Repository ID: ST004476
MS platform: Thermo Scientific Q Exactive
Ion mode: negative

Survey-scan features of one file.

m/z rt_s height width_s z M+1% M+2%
380.255 139 1.3e5 3 - - -
115.004 139 1.1e5 22 - - -
468.219 139 1.1e5 3 - - -
143.991 139 8.0e4 4 - - -
191.119 139 7.9e4 9 - - -
309.280 139 6.5e4 4 - - -
329.270 139 3.5e5 5 1 22 -
101.981 139 2.9e5 16 - - -
197.048 139 9.3e4 4 - - -
164.035 139 8.7e4 3 - - -
417.904 139 8.5e4 10 - - -
277.217 139 7.1e4 5 - - -
201.906 139 7.0e4 3 - - -
252.931 139 6.5e4 2 - - -
379.252 140 4.7e5 5 - - -
87.009 140 3.5e5 6 - - -
195.953 140 1.5e5 3 - - -
407.240 140 1.1e5 4 - - -
319.241 140 9.3e4 4 - - -
279.960 140 7.0e4 7 - - -
105.046 140 3.2e5 90 - - -
280.236 140 2.4e5 5 - - -
115.007 140 2.4e5 86 - - -
332.134 140 2.1e5 4 - - -
71.013 140 2.0e5 15 - - -
568.539 140 1.8e5 3 - - -
367.246 140 1.0e5 4 - - -
300.263 140 7.4e4 4 - - -
512.131 140 6.9e4 2 - - -
148.040 140 6.8e4 21 - - -
317.250 140 2.0e5 4 - - -
278.001 140 1.3e5 14 - - -
183.037 140 9.6e4 13 - - -
379.208 140 9.6e4 2 - - -
313.930 140 9.2e4 4 - - -
404.150 140 4.7e5 9 - - -
339.927 140 2.6e5 12 - - -
316.921 140 2.4e5 13 - - -
267.232 140 1.7e5 5 - - -
339.215 140 1.3e5 4 - - -
435.156 140 8.7e4 1 - - -
248.973 140 8.1e4 19 - - -
305.189 140 7.7e4 3 - - -
301.238 141 4.0e5 5 1 21 -
253.218 141 3.4e5 6 - - -
284.422 141 1.7e5 2 - - -
166.994 141 1.0e5 52 - - -
243.898 141 8.2e4 3 - - -
330.264 141 7.3e4 2 - - -
256.368 141 2.9e5 3 - - -
239.107 141 1.7e5 4 - - -
215.165 141 1.4e5 11 - - -
440.188 141 1.3e5 5 - - -
157.006 141 6.8e4 6 - - -
302.233 141 6.0e4 1 - - -
283.106 141 3.8e5 2 - - -
337.236 141 2.0e5 6 - - -
453.156 141 1.8e5 7 - - -
239.201 141 1.2e5 11 - - -
325.275 141 6.9e4 4 - - -
512.476 142 2.9e5 4 - - -
270.077 142 2.8e5 12 - - -
510.129 142 2.2e5 4 - - -
117.004 142 1.0e5 2 - - -
271.255 142 9.1e4 5 - - -
291.210 142 9.1e4 3 - - -
227.015 142 8.6e4 14 - - -
304.085 142 7.7e4 4 - - -
467.145 142 1.6e5 7 - - -
357.937 142 1.5e5 14 - - -
327.254 142 1.1e5 5 - - -
107.044 142 8.4e4 2 - - -
121.004 142 6.0e4 6 - - -
124.984 142 4.7e5 13 - - -
162.940 142 2.3e5 14 - - -
113.024 142 1.0e5 13 - - -
254.221 142 6.2e4 2 - - -
141.020 143 1.8e5 33 - - -
145.077 143 1.7e5 63 - - -
192.078 143 1.6e5 85 - - -
148.970 143 1.1e5 8 - - -
532.111 143 1.1e5 3 - - -
116.072 143 8.7e4 2 - - -
365.175 143 6.8e4 3 - - -
283.414 143 2.4e5 3 - - -
358.153 143 2.1e5 5 - - -
172.106 143 8.2e4 4 - - -
113.036 143 7.5e4 7 - - -
222.098 143 6.0e4 5 - - -
231.943 143 4.7e5 14 - - -
437.135 143 2.2e5 4 - - -
295.133 143 2.2e5 8 1 29 -
161.913 143 2.0e5 12 - - -
358.223 143 1.7e5 8 1 37 -
277.181 143 1.3e5 5 - - -
183.102 143 8.2e4 12 - - -
266.078 143 7.8e4 14 - - -
130.041 143 7.3e4 5 - - -
173.082 143 6.4e4 7 - - -
332.894 143 5.9e4 6 - - -
107.025 143 5.9e4 7 - - -
249.150 144 2.7e5 5 - - -
303.232 144 2.4e5 7 1 30 -
120.020 144 1.1e5 11 - - -
421.218 144 9.5e4 6 - - -
145.050 144 6.5e4 6 - - -
275.201 144 6.4e4 4 - - -
140.025 144 5.9e4 23 - - -
263.141 144 5.8e4 3 - - -
287.222 144 1.7e5 7 1 24 -
225.186 144 1.4e5 9 - - -
123.989 144 1.2e5 10 - - -
300.087 144 1.2e5 11 - - -
281.155 144 1.1e5 6 - - -
124.040 144 7.4e4 9 - - -
449.150 144 6.4e4 4 - - -
156.005 144 1.3e5 12 - - -
186.958 144 1.1e5 15 - - -
149.024 144 8.8e4 11 - - -
267.138 144 6.1e4 3 - - -
201.113 144 5.8e4 3 - - -
393.187 144 5.8e4 5 - - -
81.046 145 2.6e5 46 - - -
356.171 145 1.0e5 6 - - -
180.038 145 5.7e4 49 - - -
273.207 145 6.2e4 3 - - -
102.064 145 5.8e4 6 - - -
313.238 145 1.9e5 7 - - -
293.176 146 4.6e5 6 1 24 -
182.046 146 1.6e5 8 - - -
679.316 146 1.4e5 6 - - -
532.930 146 8.1e4 6 - - -
401.898 146 7.5e4 8 - - -
255.105 146 3.1e5 4 - - -
697.290 146 2.2e5 6 1 59 -
534.927 146 5.7e4 3 - - -
484.954 146 2.5e5 6 - - -
374.176 146 2.0e5 7 - - -
518.914 146 1.9e5 7 - - -
373.163 146 1.7e5 6 - - -
457.150 146 1.5e5 5 - - -
530.933 146 8.4e4 7 - - -
500.905 146 7.8e4 4 - - -
498.969 146 6.6e4 5 - - -
450.993 147 1.4e5 6 - - -
480.959 147 1.2e5 7 - - -
410.917 147 9.5e4 7 - - -
492.880 147 9.2e4 5 - - -
550.879 147 8.8e4 6 - - -
240.064 147 6.7e4 6 - - -
522.909 147 6.5e4 3 - - -
655.421 147 6.0e4 3 - - -
155.035 147 5.9e4 2 - - -
255.099 147 1.8e5 2 - - -
472.935 147 1.5e5 6 - - -
264.160 147 1.3e5 7 - - -
444.878 147 9.2e4 6 - - -
134.036 147 8.1e4 8 - - -
470.938 147 3.1e5 6 - - -
468.941 147 3.1e5 6 - - -
268.098 147 2.4e5 11 - - -
418.968 147 2.3e5 7 - - -
482.956 147 2.1e5 6 - - -
516.917 147 1.9e5 7 - - -
452.929 147 1.6e5 7 - - -
375.143 147 1.6e5 11 - - -
428.865 147 1.3e5 5 - - -
520.912 147 1.3e5 7 - - -
506.896 147 1.2e5 6 - - -
293.212 147 1.2e5 6 - - -
486.951 147 1.2e5 7 - - -
408.920 147 1.0e5 7 - - -
211.170 147 9.6e4 9 - - -
552.876 147 9.4e4 6 - - -
446.999 147 8.2e4 5 - - -
442.881 147 7.8e4 5 - - -
390.134 147 6.5e4 6 - - -
79.957 147 6.4e4 1 - - -
375.179 147 6.0e4 5 - - -
283.228 147 1.8e5 5 - - -
502.902 147 1.6e5 6 - - -
225.056 147 1.6e5 6 - - -
360.239 147 1.2e5 9 - - -
330.192 147 1.2e5 7 - - -
385.007 147 1.1e5 7 - - -
398.898 147 9.9e4 6 - - -
189.140 147 9.6e4 11 - - -
187.134 147 9.0e4 10 - - -
132.045 147 8.2e4 7 - - -
110.036 147 7.3e4 6 - - -
295.228 148 2.8e5 6 - - -
504.899 148 1.9e5 7 - - -
284.093 148 1.6e5 10 - - -
488.886 148 1.4e5 6 - - -
259.191 148 1.3e5 6 - - -
554.873 148 8.9e4 5 - - -
496.973 148 7.9e4 7 - - -
514.920 148 7.4e4 5 - - -
432.859 148 7.2e4 5 - - -
386.139 148 6.9e4 11 - - -
415.035 148 5.7e4 4 - - -
197.154 148 2.4e5 7 - - -
166.051 148 2.4e5 9 - - -
279.139 148 2.1e5 5 - - -
436.977 148 2.0e5 6 - - -
458.919 148 1.8e5 6 - - -
440.910 148 1.5e5 6 - - -
346.928 148 1.4e5 5 - - -
430.862 148 1.2e5 7 - - -
162.112 148 1.1e5 14 - - -
438.974 148 9.5e4 6 - - -
285.207 148 8.5e4 14 - - -
438.913 148 8.3e4 3 - - -
444.903 148 7.9e4 6 - - -
414.850 148 6.3e4 3 - - -
403.015 148 5.8e4 4 - - -
456.922 148 3.2e5 6 - - -
434.980 148 2.7e5 6 - - -
209.097 148 2.4e5 7 - - -
408.946 148 2.3e5 5 - - -
282.077 148 2.0e5 6 - - -
313.181 148 1.7e5 4 - - -
448.996 148 1.6e5 6 - - -
424.958 148 1.4e5 6 - - -
382.886 148 1.4e5 6 - - -
432.983 148 1.4e5 6 - - -
380.889 148 1.4e5 6 - - -
466.944 148 1.4e5 6 - - -
402.134 148 1.4e5 21 - - -
329.191 148 1.3e5 4 - - -
374.985 148 1.2e5 6 - - -
585.328 148 1.2e5 5 1 56 -
401.019 148 1.1e5 6 - - -
362.255 148 1.0e5 4 - - -
94.990 148 9.9e4 5 - - -
312.124 148 8.5e4 7 - - -
221.082 148 7.9e4 4 - - -
378.892 148 7.9e4 4 - - -
538.860 148 7.6e4 6 - - -
374.959 148 6.2e4 3 - - -
95.010 148 5.8e4 7 - - -
347.038 148 5.7e4 6 - - -
129.092 149 4.6e5 67 - - -
420.965 149 4.3e5 6 1 21 72
454.925 149 3.7e5 6 - - -
406.949 149 2.6e5 7 - - -
255.197 149 2.5e5 4 - - -
394.904 149 1.9e5 7 - - -
390.171 149 1.8e5 5 1 38 -
396.901 149 1.7e5 6 - - -
404.952 149 1.6e5 6 - - -
360.944 149 1.5e5 6 - - -
490.883 149 1.4e5 7 - - -
362.941 149 1.2e5 6 - - -
348.925 149 1.2e5 6 - - -
410.943 149 1.1e5 4 - - -
334.224 149 9.8e4 4 - - -
344.931 149 8.6e4 5 - - -
384.883 149 7.6e4 5 - - -
213.077 149 7.5e4 6 - - -
358.947 149 6.7e4 4 - - -
163.113 149 6.0e4 7 - - -
443.247 149 4.6e5 6 1 32 -
166.040 149 3.6e5 8 - - -
372.988 149 2.0e5 4 - - -
387.004 149 2.0e5 6 - - -
164.035 149 1.7e5 12 - - -
442.906 149 1.6e5 6 - - -
387.097 149 1.5e5 7 - - -
183.139 149 1.4e5 7 - - -
133.992 149 1.1e5 7 - - -
80.965 149 1.1e5 16 - - -
310.108 149 1.1e5 6 - - -
461.400 149 1.0e5 3 - - -
392.908 149 8.8e4 5 - - -
334.153 149 7.8e4 5 - - -
335.129 149 7.7e4 3 - - -
98.967 149 7.7e4 9 - - -
332.208 149 7.5e4 6 - - -
79.957 149 7.4e4 6 - - -
423.234 149 6.4e4 7 - - -
149.009 149 4.8e5 9 - - -
194.082 149 2.8e5 7 - - -
517.337 149 2.1e5 5 1 35 -
183.081 149 1.5e5 4 - - -
389.001 149 1.3e5 7 - - -
370.991 149 9.9e4 6 - - -
211.113 149 6.7e4 1 - - -
389.212 150 1.3e5 4 - - -
176.983 150 8.4e4 10 - - -
270.207 150 6.8e4 4 - - -
323.144 150 3.4e5 5 1 26 -
208.098 150 1.5e5 6 - - -
325.159 150 1.5e5 3 - - -
291.196 150 1.5e5 5 - - -
267.196 150 1.0e5 4 - - -
342.966 150 8.6e4 3 - - -
419.222 150 7.4e4 3 - - -
252.930 150 6.4e4 8 - - -
419.186 150 4.9e5 9 1 29 -
387.196 150 4.1e5 4 1 25 -
333.149 150 2.8e5 7 - - -
311.223 150 2.4e5 7 1 24 -
279.196 150 2.1e5 4 - - -
361.180 150 1.9e5 3 - - -
597.288 150 1.0e5 4 - - -
377.175 150 1.0e5 5 - - -
148.040 150 6.8e4 6 - - -
242.176 151 4.3e5 5 - - -
345.186 151 3.8e5 6 1 32 -
389.176 151 3.5e5 5 - - -
300.262 151 2.7e5 6 - - -
327.139 151 2.3e5 5 - - -
91.030 151 2.2e5 11 - - -
267.102 151 1.3e5 7 - - -
417.170 151 1.3e5 3 - - -
82.041 151 1.0e5 8 - - -
109.029 151 9.1e4 7 - - -
381.188 151 8.9e4 5 - - -
143.991 151 8.8e4 11 - - -
493.181 151 8.3e4 3 - - -
163.076 151 7.9e4 4 - - -
145.971 151 7.6e4 8 - - -
87.020 151 7.6e4 12 - - -
133.077 151 7.4e4 12 - - -
341.154 151 3.3e5 5 1 32 -
491.183 151 2.3e5 4 - - -
99.045 151 9.7e4 10 - - -
134.973 151 6.5e4 9 - - -
320.208 151 5.8e4 1 - - -
373.144 151 2.0e5 6 - - -
221.129 151 8.9e4 9 - - -
206.942 151 6.9e4 3 - - -
116.080 151 6.4e4 10 - - -
253.087 152 5.0e5 6 - - -
402.020 152 2.9e5 7 - - -
360.168 152 2.0e5 6 - - -
669.458 152 1.2e5 3 - - -
276.029 152 1.2e5 5 - - -
221.097 152 1.1e5 5 - - -
220.147 152 9.7e4 3 - - -
346.153 152 8.9e4 4 - - -
450.091 152 8.9e4 2 - - -
424.184 152 8.2e4 2 - - -
235.076 152 7.9e4 4 - - -
391.155 152 7.7e4 3 - - -
199.097 152 7.6e4 2 - - -
243.160 152 7.2e4 6 - - -
434.005 152 6.7e4 4 - - -
390.180 152 5.7e4 2 - - -
406.165 152 3.8e5 4 - - -
237.092 152 3.4e5 8 1 24 -
367.172 152 3.0e5 7 - - -
446.356 152 1.7e5 4 - - -
120.017 152 1.3e5 16 - - -
251.165 152 1.2e5 5 - - -
376.073 152 1.2e5 2 - - -
117.056 152 1.2e5 10 - - -
349.144 152 1.1e5 9 - - -
327.057 152 1.1e5 11 - - -
316.075 152 1.1e5 2 - - -
364.163 152 1.0e5 3 - - -
136.991 152 1.0e5 8 - - -
121.014 152 9.1e4 13 - - -
401.176 152 8.6e4 4 - - -
93.001 152 8.5e4 3 - - -
168.030 152 8.3e4 8 - - -
91.022 152 4.6e5 3 - - -
159.066 152 1.8e5 3 - - -
353.156 152 1.4e5 4 - - -
315.196 152 1.2e5 5 - - -
155.108 152 1.2e5 10 - - -
325.124 152 1.1e5 6 - - -
329.233 152 1.0e5 4 - - -
195.081 152 1.0e5 5 - - -
99.009 152 9.7e4 14 - - -
108.022 152 8.4e4 4 - - -
194.057 152 8.3e4 11 - - -
151.043 152 7.8e4 3 - - -
357.265 152 7.3e4 3 - - -
284.083 153 2.9e5 4 - - -
221.154 153 2.4e5 5 - - -
120.038 153 2.3e5 83 - - -
122.009 153 2.0e5 6 - - -
367.212 153 1.6e5 5 - - -
311.109 153 1.6e5 5 - - -
147.012 153 1.4e5 15 - - -
436.183 153 1.4e5 4 - - -
524.270 153 1.4e5 2 - - -
341.118 153 1.3e5 7 - - -
498.273 153 9.9e4 2 - - -
298.047 153 9.9e4 2 - - -
468.246 153 9.9e4 1 - - -
285.243 153 8.6e4 3 - - -
125.036 153 8.4e4 11 - - -
209.154 153 3.8e5 3 - - -
269.118 153 2.8e5 6 - - -
169.123 153 2.5e5 4 - - -
143.071 153 2.3e5 14 - - -
241.181 153 2.2e5 6 - - -
